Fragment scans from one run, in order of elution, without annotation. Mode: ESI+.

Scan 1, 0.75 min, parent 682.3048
191.0767 | 100
192.0798 | 11
200.0406 | 8
207.0509 | 45
278.1085 | 4
327.0521 | 16
342.1028 | 4
343.0262 | 19
359.1647 | 15
360.1680 | 6
369.1208 | 15
375.0843 | 10
390.0966 | 12
392.1106 | 7
427.1527 | 11
514.2401 | 5
527.2532 | 5
528.2551 | 5

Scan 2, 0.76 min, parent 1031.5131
191.0766 | 100
192.0799 | 7
200.0405 | 9
207.0506 | 30
219.0832 | 12
226.9516 | 9
242.9258 | 7
327.0522 | 20
343.0248 | 6
359.1646 | 21
387.1719 | 4
390.1117 | 4
427.1535 | 21
428.1566 | 4
463.0268 | 5
527.2523 | 14
528.2543 | 6
531.0141 | 5

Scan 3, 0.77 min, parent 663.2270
186.9122 | 8
191.0767 | 100
200.0406 | 3
207.0510 | 9
219.0833 | 4
254.8995 | 68
322.8868 | 85
359.1642 | 50
390.8744 | 15
427.1507 | 10
458.8612 | 17
526.8477 | 6
527.2505 | 25

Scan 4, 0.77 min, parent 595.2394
186.9123 | 18
191.0770 | 22
254.8999 | 100
322.8874 | 89
359.1661 | 24
390.8748 | 11
458.8615 | 7
527.2529 | 6

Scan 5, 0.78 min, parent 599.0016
80.9476 | 15
82.9447 | 13
90.9763 | 7
106.9503 | 4
122.9242 | 20
174.9385 | 6
190.9115 | 5
191.0767 | 100
207.0506 | 5
208.8907 | 6
216.9228 | 8
218.9207 | 8
219.0832 | 32
242.9260 | 13
244.8719 | 4
258.8995 | 12
259.0649 | 8
327.0521 | 26

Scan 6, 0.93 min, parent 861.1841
91.9504 | 5
126.0549 | 7
138.0558 | 88
144.0663 | 9
154.0164 | 7
168.0670 | 26
185.2249 | 7
186.0774 | 54
199.1281 | 8
276.1105 | 100
326.1393 | 8
345.3224 | 8
812.2390 | 10

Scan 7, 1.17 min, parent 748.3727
84.0819 | 57
86.0976 | 59
102.0564 | 39
129.1042 | 83
130.0882 | 48
147.1150 | 57
187.1473 | 44
197.1317 | 86
213.0906 | 37
231.1014 | 65
240.1385 | 36
241.0862 | 53
258.1493 | 100
259.0972 | 51
276.1607 | 79
326.1771 | 63
387.1952 | 88
405.2056 | 48

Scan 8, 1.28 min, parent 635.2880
116.0701 | 5
148.0601 | 10
171.1124 | 25
181.0970 | 15
185.0915 | 6
199.1073 | 28
203.1022 | 9
231.0970 | 18
244.0930 | 6
249.1079 | 36
264.1341 | 7
268.1295 | 5
275.0875 | 14
282.1451 | 27
314.1352 | 10
411.1872 | 9
429.1985 | 12
447.2083 | 100

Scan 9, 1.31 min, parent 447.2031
86.0964 | 4
158.0264 | 5
210.0817 | 13
212.0371 | 12
224.0974 | 10
226.1130 | 100
230.0479 | 4
271.1109 | 3
317.1162 | 15

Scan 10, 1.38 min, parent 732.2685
84.0456 | 70
102.0566 | 28
129.0678 | 38
148.0627 | 23
203.1061 | 44
212.1063 | 29
213.0909 | 48
222.0910 | 25
231.1018 | 76
240.1023 | 99
245.0814 | 28
263.0921 | 34
323.1413 | 96
324.1252 | 33
341.1519 | 100
346.1310 | 82
452.1866 | 89
567.2166 | 31

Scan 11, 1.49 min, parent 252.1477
70.0655 | 4
82.0530 | 7
83.0561 | 3
83.0608 | 4
84.0812 | 4
86.0969 | 18
87.1002 | 9
95.0609 | 4
110.0719 | 100
111.0753 | 62
166.0625 | 5
167.0656 | 6
178.1353 | 4
179.1386 | 19
224.1605 | 6

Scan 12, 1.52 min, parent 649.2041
81.8745 | 5
103.0797 | 5
107.9556 | 5
111.0444 | 8
166.0871 | 4
171.0473 | 7
183.0402 | 6
184.0965 | 10
189.0579 | 8
261.1276 | 100
309.0610 | 4
359.1048 | 41
365.4004 | 6
368.1377 | 5
371.1656 | 49
389.1759 | 73
469.1419 | 14
551.2291 | 66

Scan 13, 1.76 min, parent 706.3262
171.1167 | 23
181.1014 | 22
185.0963 | 12
199.1125 | 26
201.0918 | 16
203.1076 | 15
231.1033 | 28
264.1410 | 17
282.1520 | 40
300.1633 | 11
302.1421 | 9
320.1535 | 19
411.1988 | 9
429.2098 | 24
470.2363 | 11
500.2479 | 12
518.2587 | 100
599.2840 | 9

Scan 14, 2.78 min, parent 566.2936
86.0967 | 5
110.0717 | 100
156.0774 | 6
199.1087 | 12
209.1043 | 13
227.1140 | 61
312.1935 | 3
397.2220 | 3
449.2524 | 4
477.2475 | 7
566.2950 | 18

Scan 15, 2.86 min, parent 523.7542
70.0651 | 41
86.0963 | 4
98.0599 | 4
126.0549 | 4
183.1492 | 12
195.1129 | 4
211.1443 | 8
217.1186 | 57
314.1714 | 100

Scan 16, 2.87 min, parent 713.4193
84.0825 | 7
115.0891 | 14
129.1051 | 11
148.0637 | 7
197.1332 | 4
198.1284 | 15
226.0837 | 3
226.0963 | 9
226.1242 | 100
261.1512 | 4
339.2113 | 31
371.2022 | 8
389.2133 | 4
469.2409 | 8
486.1823 | 4
486.2684 | 75
585.3407 | 3

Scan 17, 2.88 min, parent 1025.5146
213.0874 | 6
215.1392 | 11
230.1137 | 100
230.1405 | 3
243.1343 | 7
329.1825 | 6
570.3294 | 4
571.3114 | 26

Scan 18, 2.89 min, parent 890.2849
153.0671 | 20
171.0777 | 100
181.0620 | 21
219.0822 | 45
254.1161 | 50
264.1003 | 74
282.1117 | 44
300.1221 | 20
393.1447 | 30
411.1562 | 32
464.2521 | 23
528.1807 | 22
546.1913 | 25
657.2252 | 45
674.3377 | 29
675.2369 | 57
792.3159 | 66
890.2928 | 28

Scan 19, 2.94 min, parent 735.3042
84.0455 | 11
86.0976 | 100
102.0564 | 17
173.1313 | 20
199.0746 | 11
233.0595 | 10
233.1542 | 12
251.0710 | 13
352.1216 | 14
362.1058 | 14
380.1172 | 31
449.1391 | 61
467.1497 | 67
485.1605 | 29
552.2406 | 10
562.2249 | 16
580.2366 | 44
598.2463 | 11

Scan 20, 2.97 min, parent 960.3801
102.0549 | 19
155.0820 | 17
200.1035 | 22
201.0868 | 19
218.1137 | 25
227.0667 | 14
244.0934 | 20
245.0776 | 83
284.1253 | 20
355.1618 | 24
356.1653 | 15
375.1904 | 16
444.2112 | 100
445.2142 | 88
457.1587 | 57
517.2686 | 16
586.2021 | 71
699.2873 | 27

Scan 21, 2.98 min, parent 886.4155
195.1129 | 9
199.1078 | 6
227.1029 | 20
296.1246 | 5
296.1614 | 8
324.1560 | 38
340.1873 | 8
409.2460 | 11
437.2406 | 17
522.2196 | 9
551.2831 | 10
569.2935 | 4
573.2885 | 8
635.3040 | 8
653.3144 | 20
670.3409 | 100
767.3564 | 4
886.4142 | 13

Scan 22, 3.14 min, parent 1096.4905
226.0817 | 21
229.1542 | 25
241.0814 | 31
243.1082 | 24
258.1078 | 21
337.1138 | 18
339.2022 | 22
354.1399 | 17
369.1402 | 42
466.1559 | 20
483.1823 | 42
500.2094 | 30
594.2147 | 25
611.2411 | 95
723.2568 | 33
740.2835 | 100
851.3142 | 21
868.3420 | 20

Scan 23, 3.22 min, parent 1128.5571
116.0702 | 4
136.0755 | 5
169.1330 | 8
197.1278 | 6
227.1022 | 16
233.1281 | 11
261.1226 | 15
314.1725 | 4
326.1704 | 16
342.1826 | 3
360.1895 | 10
441.2350 | 4
461.2395 | 6
489.2332 | 35
604.2969 | 100
605.3008 | 8

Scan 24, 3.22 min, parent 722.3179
118.0879 | 13
129.1042 | 8
203.1210 | 4
216.1015 | 5
217.0856 | 4
226.1227 | 13
234.1125 | 4
244.1332 | 4
267.1213 | 8
295.1164 | 4
314.1408 | 4
323.1769 | 8
328.1719 | 8
331.1675 | 21
341.1884 | 5
392.1718 | 7
428.1521 | 4
428.2223 | 100

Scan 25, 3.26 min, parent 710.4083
86.0976 | 6
98.0615 | 4
171.1163 | 5
173.1312 | 6
183.1526 | 10
199.1110 | 8
201.1276 | 5
211.1484 | 9
215.1431 | 6
280.1711 | 6
296.1669 | 10
367.2407 | 5
395.2381 | 8
403.2265 | 13
464.2685 | 6
494.2783 | 6
500.2809 | 100
605.3781 | 5

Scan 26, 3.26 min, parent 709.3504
86.0977 | 12
215.1443 | 79
221.1343 | 21
249.1295 | 36
251.1446 | 17
261.1299 | 63
279.1404 | 25
284.1308 | 23
315.1638 | 16
350.1804 | 40
380.1921 | 14
397.2151 | 11
428.2219 | 11
429.2279 | 22
430.2301 | 17
463.2670 | 100
475.2661 | 50
493.2776 | 60

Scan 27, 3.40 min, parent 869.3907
195.1126 | 28
217.0817 | 11
227.1025 | 39
278.1136 | 19
296.1241 | 31
296.1609 | 32
324.1554 | 100
325.1583 | 26
340.1865 | 11
393.1775 | 13
409.2454 | 19
437.2394 | 24
522.2185 | 58
523.2213 | 28
552.2757 | 18
635.3024 | 22
636.3055 | 13
671.3318 | 60

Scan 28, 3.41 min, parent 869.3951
195.1127 | 32
227.1026 | 42
278.1138 | 18
296.1242 | 34
296.1609 | 34
324.1555 | 100
325.1584 | 44
409.2448 | 17
437.2391 | 22
438.2429 | 16
522.2184 | 48
523.2213 | 47
552.2799 | 21
635.3024 | 16
636.3047 | 24
670.3387 | 16
671.3372 | 71
851.3924 | 13

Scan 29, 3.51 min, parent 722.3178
84.0455 | 4
86.0976 | 4
203.1214 | 3
216.1016 | 5
217.0857 | 4
226.1226 | 11
267.1210 | 7
295.1171 | 5
323.1775 | 8
328.1715 | 6
331.1674 | 19
341.1881 | 4
392.1720 | 6
428.1525 | 4
428.2222 | 100

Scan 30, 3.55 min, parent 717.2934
84.0461 | 35
86.0981 | 19
102.0571 | 45
130.0526 | 13
185.0605 | 13
185.0962 | 17
213.0925 | 15
217.0868 | 17
227.0720 | 26
243.1403 | 30
245.0827 | 100
324.1266 | 18
338.1066 | 12
342.1388 | 13
356.1174 | 13
439.1555 | 11
457.1680 | 58
586.2144 | 16

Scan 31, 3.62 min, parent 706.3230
84.0456 | 4
98.0614 | 5
216.1017 | 9
217.0855 | 6
226.1227 | 16
227.1259 | 8
234.1130 | 6
251.1259 | 11
252.1289 | 8
323.1782 | 5
324.1814 | 5
331.1678 | 22
332.1705 | 16
341.1883 | 4
342.1900 | 4
428.2227 | 77
429.1544 | 4
429.2259 | 100

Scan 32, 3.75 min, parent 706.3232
98.0622 | 3
216.1034 | 5
217.0872 | 5
226.1244 | 11
234.1141 | 3
251.1280 | 7
279.1236 | 4
323.1800 | 5
331.1697 | 22
341.1912 | 4
364.2300 | 9
365.2332 | 9
428.1227 | 3
428.1543 | 7
428.2257 | 100

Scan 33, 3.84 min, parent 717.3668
86.0975 | 11
128.1088 | 10
173.1313 | 5
199.1112 | 16
209.1321 | 10
227.1066 | 33
227.1427 | 12
229.1221 | 12
242.1528 | 3
284.1660 | 7
292.1710 | 5
302.1413 | 5
303.1411 | 3
320.1662 | 15
326.1769 | 5
338.1767 | 4
344.1368 | 4
344.1879 | 100

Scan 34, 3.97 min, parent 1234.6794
116.0705 | 8
178.1339 | 5
183.1491 | 29
211.1441 | 31
223.1554 | 30
229.1549 | 3
251.1503 | 46
326.2076 | 34
461.2867 | 15
576.3495 | 100

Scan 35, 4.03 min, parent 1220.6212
217.1324 | 20
229.1538 | 5
245.1121 | 100
268.1643 | 5
387.2377 | 6
392.1804 | 4
415.2334 | 9
489.2327 | 47
556.2739 | 5
557.2738 | 4
558.2766 | 4
560.2665 | 3
595.3184 | 4
596.3219 | 4
657.3206 | 33
658.3227 | 34
659.3336 | 68

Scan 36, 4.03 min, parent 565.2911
104.0525 | 8
106.0483 | 15
130.0860 | 3
141.0655 | 3
175.1077 | 6
185.0920 | 13
186.0952 | 8
203.1026 | 6
204.1055 | 4
229.1547 | 100
230.1579 | 93
231.1600 | 25
232.1625 | 11
319.1339 | 3
362.1938 | 6
363.1966 | 9

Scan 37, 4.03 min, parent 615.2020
86.0961 | 6
223.0041 | 10
255.9842 | 15
271.0076 | 45
283.9793 | 18
284.9867 | 7
299.0026 | 100
312.9818 | 6
343.0280 | 5
414.1153 | 10
440.1012 | 3
451.1510 | 7
479.1451 | 5
527.1491 | 33
571.1766 | 8

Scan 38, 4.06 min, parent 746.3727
86.0979 | 3
120.0833 | 6
141.1054 | 4
159.1163 | 9
187.1113 | 4
217.1388 | 19
240.1382 | 3
245.0876 | 9
245.1193 | 100
296.1701 | 4
316.1734 | 4
355.2071 | 6
360.1974 | 3
392.1928 | 5
489.2467 | 30
502.2790 | 7
560.2870 | 7

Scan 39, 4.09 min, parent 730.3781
120.0825 | 6
141.1043 | 6
143.1201 | 9
169.0999 | 6
171.1155 | 6
199.1109 | 6
217.1374 | 29
227.1065 | 10
245.0863 | 5
245.1177 | 100
296.1659 | 6
316.1579 | 32
339.2094 | 5
392.1892 | 5
486.2798 | 8
489.2435 | 33
560.2823 | 17
686.3971 | 9

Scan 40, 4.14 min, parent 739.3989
86.0976 | 17
147.0789 | 12
159.1156 | 9
167.0844 | 10
169.1364 | 13
183.1522 | 53
184.1112 | 10
195.0795 | 9
201.1270 | 11
211.1479 | 32
212.1066 | 81
244.1335 | 100
300.1978 | 96
309.1615 | 12
394.2529 | 10
422.2486 | 22
440.2591 | 22
511.2971 | 89

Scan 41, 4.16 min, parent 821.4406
181.0971 | 6
226.1187 | 16
268.1657 | 9
278.1502 | 53
296.1610 | 18
323.1711 | 9
328.1659 | 7
377.2189 | 8
391.2345 | 19
419.2285 | 10
428.2145 | 9
430.2301 | 11
482.2596 | 6
500.2706 | 44
527.2816 | 100
599.3175 | 32
617.3245 | 8
698.3852 | 23

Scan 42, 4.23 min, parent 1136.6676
115.0861 | 4
198.1232 | 5
226.1184 | 46
230.1135 | 4
243.1358 | 4
339.2025 | 25
468.2452 | 42
553.3336 | 5
567.3142 | 6
581.3292 | 26
652.4039 | 5
680.3976 | 24
808.4904 | 12
879.5663 | 7
907.5594 | 42
909.5019 | 5
1119.6326 | 4
1136.6643 | 100

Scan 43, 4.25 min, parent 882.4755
181.0976 | 10
208.1087 | 13
268.1673 | 6
276.1722 | 9
278.1515 | 15
296.1620 | 14
321.1937 | 7
322.1776 | 13
339.2041 | 12
367.2361 | 6
391.2366 | 7
395.2315 | 9
447.2293 | 12
544.2822 | 100
599.3211 | 12
698.3911 | 10
864.4675 | 18
882.4783 | 34

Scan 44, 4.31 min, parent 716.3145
84.0452 | 7
86.0977 | 19
120.0820 | 7
136.0771 | 7
169.1360 | 11
183.1508 | 7
197.1317 | 10
217.1364 | 9
226.1226 | 28
278.1548 | 11
357.2200 | 31
469.1823 | 27
472.2758 | 15
483.2351 | 17
513.2037 | 8
582.2681 | 49
626.2944 | 100
716.3118 | 7

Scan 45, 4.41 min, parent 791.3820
114.0911 | 5
185.1276 | 9
195.1129 | 5
213.1227 | 12
217.1329 | 19
239.1379 | 9
244.1651 | 10
245.1125 | 100
249.1216 | 7
278.1497 | 6
310.1748 | 4
457.2423 | 4
470.2570 | 8
489.2323 | 36
659.3375 | 4
755.3393 | 4
773.3427 | 4
791.3885 | 9

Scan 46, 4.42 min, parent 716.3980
115.0882 | 11
136.0778 | 17
169.1363 | 20
183.1525 | 12
197.1317 | 18
198.1270 | 12
226.1227 | 56
233.1321 | 11
242.1544 | 12
243.1385 | 12
260.1653 | 11
261.1283 | 9
340.1930 | 15
357.2198 | 100
389.1895 | 9
415.2267 | 7
520.2866 | 14
716.4081 | 46

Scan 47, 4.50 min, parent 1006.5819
116.0704 | 6
183.1490 | 35
211.1441 | 38
229.1547 | 19
324.2284 | 25
326.2083 | 8
330.2021 | 10
439.2913 | 100
631.3423 | 12

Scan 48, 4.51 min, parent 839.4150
155.0813 | 28
156.0845 | 5
183.1491 | 5
256.1296 | 12
284.1246 | 100
285.1277 | 44
337.2235 | 8
369.2141 | 19
370.2171 | 18
397.2092 | 38
398.2118 | 35
428.2123 | 5
469.2848 | 6
496.2762 | 11
497.2795 | 18
596.3114 | 5
643.3302 | 21
644.3325 | 60

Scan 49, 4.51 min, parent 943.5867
116.0704 | 7
183.1491 | 29
211.1440 | 39
229.1547 | 73
324.2280 | 25
326.2072 | 8
439.2910 | 100

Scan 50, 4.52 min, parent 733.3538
84.0461 | 28
86.0981 | 37
101.0730 | 31
120.0834 | 22
183.1537 | 24
230.0826 | 73
247.1098 | 38
323.1066 | 21
341.1178 | 27
358.1446 | 100
443.1678 | 28
460.1952 | 24
488.1897 | 19
505.2168 | 72
584.2498 | 27
590.3077 | 24
601.2765 | 32
618.3047 | 83

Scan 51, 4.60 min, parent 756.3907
169.0601 | 4
186.0869 | 5
229.1544 | 8
244.1291 | 6
315.1300 | 6
316.1327 | 5
336.1531 | 6
429.2173 | 4
435.2231 | 6
528.2855 | 8
556.2750 | 17
595.3206 | 11
611.3177 | 5
613.2977 | 12
639.3148 | 4
657.3226 | 55
712.3655 | 4
756.3906 | 100

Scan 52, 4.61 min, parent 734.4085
86.0976 | 13
171.1159 | 7
183.1523 | 6
199.1111 | 10
219.1380 | 6
268.1710 | 12
278.1552 | 17
296.1664 | 20
314.1770 | 6
316.1928 | 21
391.2422 | 9
395.2370 | 15
413.2483 | 100
419.2379 | 8
428.2217 | 5
526.3353 | 5
599.3314 | 6
617.3407 | 6

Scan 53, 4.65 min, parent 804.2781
333.0544 | 14
350.1027 | 10
387.1263 | 12
431.1398 | 100
432.1452 | 17
435.0990 | 9
449.1463 | 9
457.1551 | 48
507.1792 | 13
516.1678 | 59
541.1991 | 20
554.2092 | 9
569.2321 | 18
612.2133 | 17
613.2214 | 25
653.2405 | 31
697.2303 | 13
760.2878 | 9

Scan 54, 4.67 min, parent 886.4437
226.1195 | 2
244.1311 | 2
462.2367 | 1
532.2580 | 7
629.3480 | 9
674.3355 | 4
675.3182 | 16
676.3789 | 2
700.3493 | 23
745.3733 | 2
771.4255 | 5
772.3413 | 12
789.3605 | 27
797.4393 | 20
843.4071 | 7
869.4237 | 23
869.5966 | 1
886.4521 | 100

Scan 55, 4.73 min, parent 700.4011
84.0455 | 10
86.0974 | 5
101.0723 | 10
169.1362 | 11
197.1316 | 7
226.1230 | 15
227.1263 | 8
244.1347 | 8
429.2925 | 44
457.2870 | 5
462.2416 | 6
475.2982 | 18
554.3398 | 7
569.3324 | 5
572.3529 | 100
601.3510 | 8
655.3921 | 43
683.3879 | 15

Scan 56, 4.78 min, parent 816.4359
128.1069 | 9
213.0871 | 9
215.1393 | 12
230.1138 | 100
243.1342 | 29
257.1498 | 18
285.1449 | 50
311.1601 | 12
321.1446 | 12
329.1819 | 11
339.1551 | 12
356.2179 | 16
398.2292 | 32
434.2286 | 12
452.2392 | 16
497.2962 | 21
533.2952 | 11
587.3281 | 12

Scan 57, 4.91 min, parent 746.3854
84.0815 | 8
86.0972 | 13
183.1519 | 8
192.8751 | 7
229.1564 | 14
244.1339 | 8
244.1686 | 15
359.2094 | 10
393.1967 | 15
405.2180 | 14
439.1992 | 10
502.2727 | 38
535.2732 | 7
536.2587 | 46
578.2645 | 9
603.3381 | 100
631.3303 | 11
649.3413 | 76

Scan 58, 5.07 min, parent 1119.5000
155.0815 | 24
201.1241 | 14
256.1305 | 12
284.1254 | 100
300.1563 | 8
312.1575 | 16
369.2154 | 28
397.2106 | 52
468.2846 | 9
496.2788 | 27
593.2972 | 10
613.3226 | 12
625.3243 | 14
692.3693 | 8
694.3414 | 9
825.4377 | 56
923.4136 | 64
1021.5280 | 8

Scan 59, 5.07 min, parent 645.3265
86.0960 | 9
116.0708 | 4
183.1493 | 7
217.1338 | 20
218.1373 | 10
224.1031 | 7
229.1550 | 100
230.1579 | 44
244.1296 | 10
245.1315 | 5
270.1089 | 19
271.1122 | 8
342.1851 | 6
389.1833 | 11
390.1865 | 14
417.1773 | 6
418.1818 | 8
556.2835 | 5

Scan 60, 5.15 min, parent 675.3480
86.0963 | 8
104.0528 | 14
175.1078 | 5
183.1493 | 70
185.0923 | 13
203.1028 | 5
211.1443 | 45
245.1863 | 14
316.1331 | 8
342.1881 | 7
342.2392 | 100
431.1969 | 3
465.1750 | 10
473.2794 | 12
544.2798 | 3
562.2640 | 7
578.2585 | 10
675.3492 | 19

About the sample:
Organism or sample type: Escherichia coli
Acquired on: Orbitrap ID-X
Preparation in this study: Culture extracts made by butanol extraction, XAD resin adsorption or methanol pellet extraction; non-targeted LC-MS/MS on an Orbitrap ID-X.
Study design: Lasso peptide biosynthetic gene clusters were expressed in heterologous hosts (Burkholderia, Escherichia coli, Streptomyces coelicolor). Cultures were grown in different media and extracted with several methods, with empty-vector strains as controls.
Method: Orbitrap ID-X LC-MS/MS
Medium: LB
Extract: methanol pellet extraction
Title: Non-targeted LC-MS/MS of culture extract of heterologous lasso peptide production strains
